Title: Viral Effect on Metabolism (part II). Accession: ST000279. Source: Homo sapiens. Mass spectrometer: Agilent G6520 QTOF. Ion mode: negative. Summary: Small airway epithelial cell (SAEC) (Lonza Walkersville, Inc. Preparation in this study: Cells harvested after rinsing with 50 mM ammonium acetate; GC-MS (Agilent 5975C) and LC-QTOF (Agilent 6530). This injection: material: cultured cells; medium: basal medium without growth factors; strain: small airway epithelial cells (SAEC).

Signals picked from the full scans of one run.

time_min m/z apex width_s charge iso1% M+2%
2.37 242.218 1.1e3 8 - - -
2.37 840.006 1.1e3 6 - - -
2.37 367.355 1.1e3 16 - - -
2.39 672.478 3.2e3 6 - - -
2.39 697.480 3.1e3 4 - - -
2.39 832.598 3.1e3 4 1 52 -
2.39 645.450 2.9e3 4 1 42 -
2.39 730.536 2.8e3 10 - - -
2.39 754.544 2.6e3 3 1 52 98
2.39 797.546 2.4e3 5 - - -
2.39 826.531 2.4e3 9 1 47 -
2.39 854.563 2.1e3 9 1 53 -
2.39 803.578 2.1e3 4 - - -
2.39 165.035 2.0e3 5 - - -
2.39 657.485 1.7e3 6 - - -
2.39 239.067 1.6e3 8 - - -
2.39 852.547 1.6e3 11 1 64 -
2.39 669.449 1.5e3 11 1 57 -
2.39 880.576 1.4e3 9 - - -
2.39 279.233 1.4e3 24 - - -
2.39 732.524 1.4e3 6 - - -
2.39 798.533 1.3e3 10 1 54 87
2.39 674.481 1.3e3 10 1 65 -
2.39 659.495 1.3e3 5 - - -
2.39 254.221 1.2e3 25 - - -
2.39 685.513 1.1e3 7 - - -
2.39 1031.982 1.0e3 13 1 83 -
2.41 739.524 3.1e3 12 - - -
2.41 618.482 2.9e3 5 - - -
2.41 733.541 2.9e3 6 - - -
2.41 814.558 2.6e3 5 1 55 -
2.41 774.550 2.0e3 12 1 63 -
2.41 642.484 1.9e3 7 - - -
2.41 702.523 1.8e3 4 - - -
2.41 211.132 1.7e3 6 - - -
2.41 812.550 1.6e3 11 - - -
2.41 614.453 1.5e3 7 - - -
2.41 329.172 1.3e3 10 - - -
2.41 688.518 1.3e3 5 - - -
2.41 213.185 1.0e3 40 - - -
2.41 704.497 1.0e3 10 - - -
2.42 582.350 3.2e3 7 - - -
2.42 580.357 3.0e3 4 - - -
2.42 540.363 2.8e3 5 - - -
2.42 760.560 2.4e3 6 - - -
2.42 542.345 2.1e3 5 - - -
2.42 552.328 2.0e3 4 - - -
2.42 278.175 2.0e3 6 - - -
2.42 388.159 1.7e3 5 - - -
2.44 581.365 2.2e3 9 - - -
2.44 433.293 2.2e3 19 1 37 -
2.44 122.967 1.3e3 21 - - -
2.47 356.102 2.3e3 8 - - -
2.47 347.011 1.0e3 24 - - -
2.49 768.550 2.9e3 9 1 43 -
2.49 746.518 1.4e3 5 - - -
2.49 354.853 1.3e3 25 - - -
2.51 728.552 3.0e3 12 1 43 -
2.51 116.962 2.6e3 25 - - -
2.51 720.497 2.2e3 8 1 48 -
2.51 296.082 1.6e3 11 - - -
2.51 407.277 1.2e3 28 - - -
2.54 670.476 2.3e3 8 1 50 -
2.54 132.936 1.0e3 16 - - -
2.54 204.913 1.0e3 21 - - -
2.56 580.962 1.2e3 28 - - -
2.56 125.018 1.2e3 9 - - -
2.57 594.962 2.7e3 34 - - -
2.57 644.464 2.6e3 8 1 43 -
2.57 670.483 2.0e3 9 1 58 -
2.57 530.965 1.5e3 32 - - -
2.57 255.027 1.3e3 59 - - -
2.57 662.472 1.1e3 7 - - -
2.59 894.944 2.7e3 17 - - -
2.59 544.964 2.6e3 29 - - -
2.61 265.151 2.5e3 9 - - -
2.61 732.515 1.5e3 8 - - -
2.61 194.987 1.5e3 8 - - -
2.61 244.985 1.2e3 11 - - -
2.62 180.990 2.3e3 9 - - -
2.62 764.541 1.5e3 12 1 56 -
2.62 263.044 1.4e3 6 - - -
2.62 119.977 1.1e3 10 - - -
2.64 430.973 2.5e3 48 - - -
2.64 480.969 2.2e3 37 - - -
2.64 339.033 1.9e3 17 - - -
2.64 289.072 1.3e3 16 - - -
2.64 325.017 1.3e3 12 - - -
2.64 419.241 1.1e3 21 - - -
2.66 161.043 1.1e3 13 - - -
2.67 269.043 1.0e3 26 - - -
2.69 694.956 2.9e3 22 - - -
2.69 194.057 1.0e3 13 - - -
2.71 125.011 1.3e3 27 - - -
2.71 325.024 1.2e3 25 - - -
2.71 339.196 1.1e3 16 - - -
2.72 307.008 1.1e3 9 - - -
2.74 644.958 2.7e3 26 1 18 -
2.74 564.399 1.8e3 8 1 37 -
2.74 165.021 1.3e3 67 - - -
